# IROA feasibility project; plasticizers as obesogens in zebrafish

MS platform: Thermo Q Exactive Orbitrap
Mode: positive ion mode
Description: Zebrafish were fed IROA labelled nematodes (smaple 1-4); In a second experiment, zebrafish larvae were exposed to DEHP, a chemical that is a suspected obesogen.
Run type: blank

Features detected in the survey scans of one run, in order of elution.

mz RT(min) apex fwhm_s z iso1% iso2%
132.085 6.17 1.7e4 27 - - -
83.037 6.17 5.7e4 2 - - -
147.076 6.17 3.0e4 43 - - -
83.037 6.19 5.8e4 1 - - -
100.024 6.19 1.8e4 46 - - -
108.518 6.20 3.8e4 68 - - -
133.097 6.20 3.5e4 49 - - -
70.514 6.20 3.4e4 5 - - -
173.128 6.22 3.3e4 3 - - -
128.107 6.22 1.9e4 8 - - -
195.110 6.22 6.0e4 3 - - -
156.102 6.22 5.2e4 3 - - -
164.994 6.23 7.1e4 126 - - -
70.514 6.23 3.2e4 1 - - -
90.548 6.24 6.8e4 33 - - -
83.037 6.25 6.4e4 7 - - -
83.022 6.25 8.4e4 9 - - -
111.522 6.25 1.8e4 9 - - -
199.996 6.26 1.9e4 77 - - -
123.049 6.27 3.3e4 1 - - -
139.497 6.27 1.9e4 8 - - -
104.523 6.27 1.8e4 7 - - -
202.179 6.28 5.4e4 9 - - -
70.514 6.28 3.8e4 5 - - -
103.086 6.28 1.8e4 47 - - -
102.055 6.29 7.4e4 70 - - -
133.061 6.30 2.1e4 40 - - -
155.986 6.30 3.2e4 42 - - -
100.039 6.30 2.8e4 34 - - -
108.081 6.31 2.5e4 14 - - -
158.040 6.32 2.7e4 481 - - -
111.968 6.32 2.5e4 84 - - -
119.081 6.33 1.6e4 15 - - -
173.078 6.34 4.3e4 16 - - -
115.964 6.34 2.5e4 106 - - -
91.528 6.34 2.4e4 21 - - -
143.039 6.34 1.3e5 119 - - -
129.066 6.34 9.0e4 61 - - -
161.003 6.35 6.2e4 112 - - -
90.503 6.36 6.9e4 8 - - -
77.999 6.37 6.8e4 19 - - -
83.037 6.37 6.7e4 1 - - -
81.014 6.37 5.8e4 91 - - -
162.002 6.38 5.5e4 103 - - -
198.112 6.39 2.0e4 11 - - -
80.016 6.39 1.7e4 17 - - -
142.989 6.40 1.7e4 2 - - -
92.024 6.41 1.9e4 9 - - -
83.022 6.41 5.3e4 10 - - -
182.118 6.43 2.7e4 13 - - -
111.522 6.43 1.9e4 1 - - -
117.066 6.44 2.1e4 61 - - -
172.108 6.45 2.0e4 40 - - -
111.522 6.47 2.3e4 1 - - -
177.957 6.47 6.6e4 446 - - -
85.076 6.47 1.1e5 61 1 7 -
116.082 6.47 1.7e4 4 - - -
87.004 6.48 4.4e4 73 - - -
109.515 6.48 1.9e4 14 - - -
83.037 6.48 6.8e4 7 - - -
116.546 6.48 2.5e4 3 - - -
102.013 6.49 2.3e4 6 - - -
97.514 6.49 1.4e5 200 - - -
113.071 6.49 2.8e4 70 - - -
124.037 6.50 5.3e4 83 - - -
165.113 6.50 5.0e4 5 2 15 -
159.964 6.50 1.6e4 2 - - -
370.244 6.50 5.4e4 5 1 22 -
90.550 6.51 6.6e4 5 - - -
114.066 6.52 2.1e4 101 - - -
117.091 6.53 1.7e4 2 - - -
114.127 6.54 2.4e4 9 - - -
180.138 6.54 1.7e4 9 - - -
112.967 6.55 1.8e4 22 - - -
83.536 6.56 9.2e4 34 - - -
83.037 6.56 5.8e4 1 - - -
150.091 6.56 3.6e4 3 - - -
82.022 6.56 8.0e4 29 - - -
101.509 6.57 3.1e4 75 - - -
111.522 6.57 2.6e4 10 - - -
102.006 6.57 1.9e4 19 - - -
140.106 6.58 1.1e5 8 1 9 -
83.037 6.58 6.5e4 2 - - -
77.999 6.59 7.0e4 4 - - -
102.013 6.62 2.3e4 16 - - -
119.049 6.62 2.0e4 2 - - -
83.536 6.63 8.6e4 6 - - -
139.073 6.63 3.7e4 3 - - -
121.971 6.63 2.8e4 98 - - -
99.080 6.63 2.4e4 3 - - -
77.999 6.65 6.2e4 3 - - -
70.514 6.65 4.3e4 21 - - -
216.099 6.66 3.6e4 11 - - -
90.521 6.66 9.8e4 5 - - -
119.001 6.66 8.4e4 153 - - -
211.115 6.66 1.7e4 7 - - -
111.092 6.67 4.0e4 53 - - -
104.008 6.68 2.8e4 121 - - -
113.107 6.68 2.3e4 31 - - -
146.038 6.68 2.0e4 91 - - -
126.103 6.68 4.0e4 57 - - -
89.071 6.68 2.2e4 59 - - -
98.071 6.68 1.7e4 16 - - -
83.536 6.69 8.4e4 2 - - -
111.522 6.69 2.6e4 4 - - -
77.999 6.69 5.9e4 2 - - -
166.122 6.69 5.7e4 14 - - -
169.144 6.69 1.7e4 35 - - -
130.098 6.70 3.0e4 68 - - -
87.092 6.70 5.5e4 60 - - -
100.076 6.72 4.0e4 39 - - -
90.504 6.72 7.7e4 5 - - -
83.037 6.73 7.1e4 12 - - -
90.521 6.74 1.2e5 4 - - -
167.129 6.74 2.6e4 51 - - -
83.536 6.74 9.0e4 4 - - -
240.179 6.75 1.7e4 11 - - -
142.097 6.75 1.7e4 32 - - -
234.123 6.76 9.0e4 5 1 15 -
77.999 6.76 6.2e4 2 - - -
128.118 6.76 4.5e4 46 - - -
70.514 6.76 4.1e4 6 - - -
217.104 6.76 1.0e5 11 - - -
111.522 6.76 2.9e4 7 - - -
70.514 6.78 4.6e4 13 - - -
83.022 6.78 2.3e4 7 - - -
83.536 6.79 9.3e4 2 - - -
99.014 6.80 1.2e5 92 - - -
104.532 6.80 1.8e4 4 - - -
97.991 6.80 8.2e4 45 - - -
123.049 6.81 8.6e4 2 - - -
83.037 6.81 7.0e4 2 - - -
83.517 6.81 3.6e4 26 - - -
102.008 6.81 2.4e4 12 - - -
73.532 6.81 4.8e4 46 - - -
180.159 6.83 3.5e4 2 - - -
125.107 6.83 2.2e4 11 - - -
117.091 6.83 1.7e4 3 - - -
83.536 6.83 8.7e4 5 - - -
152.128 6.83 2.0e4 2 - - -
112.520 6.84 1.8e4 3 - - -
90.503 6.85 8.8e4 13 - - -
187.094 6.85 3.1e4 2 - - -
132.809 6.85 2.3e4 6 - - -
99.506 6.86 2.1e4 5 - - -
102.013 6.86 1.7e4 2 - - -
78.999 6.88 2.3e4 10 - - -
81.014 6.88 4.5e4 23 - - -
236.127 6.88 2.3e4 6 - - -
111.522 6.89 2.9e4 6 - - -
210.112 6.91 1.3e5 9 1 13 -
77.999 6.91 6.4e4 8 - - -
122.097 6.92 1.1e5 5 1 10 -
90.521 6.92 9.2e4 4 - - -
83.037 6.92 7.2e4 11 - - -
289.177 6.92 2.4e4 3 - - -
82.019 6.92 1.8e4 15 - - -
102.060 6.93 2.9e4 7 - - -
77.999 6.94 6.9e4 4 - - -
183.099 6.95 2.9e4 4 - - -
143.106 6.95 2.1e4 6 - - -
83.536 6.96 9.1e4 6 - - -
82.519 6.96 1.8e4 7 - - -
91.528 6.98 3.5e4 59 - - -
222.112 6.98 2.1e4 6 - - -
137.096 6.99 2.2e4 10 - - -
70.514 7.00 4.6e4 3 - - -
99.526 7.00 2.3e4 7 - - -
99.505 7.00 2.1e4 8 - - -
73.532 7.01 5.5e4 22 - - -
130.159 7.01 1.8e4 5 - - -
83.536 7.02 9.4e4 4 - - -
190.993 7.02 7.0e4 142 - - -
102.006 7.03 3.1e4 32 - - -
196.133 7.03 1.7e4 7 - - -
77.999 7.04 6.4e4 3 - - -
126.039 7.04 1.8e4 4 - - -
198.209 7.04 6.8e4 126 - - -
218.984 7.04 5.4e4 226 - - -
129.055 7.04 2.7e4 7 - - -
90.521 7.05 1.0e5 9 - - -
70.514 7.05 4.1e4 2 - - -
102.060 7.05 3.4e4 13 - - -
77.999 7.07 6.8e4 9 - - -
90.550 7.07 8.0e4 7 - - -
130.065 7.07 4.1e4 8 - - -
83.536 7.08 1.0e5 3 - - -
136.073 7.08 7.9e4 3 - - -
83.037 7.09 6.3e4 2 - - -
284.206 7.09 3.0e4 3 - - -
99.505 7.09 2.2e4 11 - - -
139.052 7.09 1.8e4 3 - - -
261.130 7.09 1.2e5 3 1 13 -
90.503 7.09 8.9e4 10 - - -
256.175 7.09 7.4e4 3 - - -
70.514 7.09 3.8e4 2 - - -
208.133 7.09 1.2e5 4 1 17 -
198.710 7.09 2.2e4 22 - - -
230.139 7.10 2.3e4 10 - - -
100.014 7.10 2.7e4 89 - - -
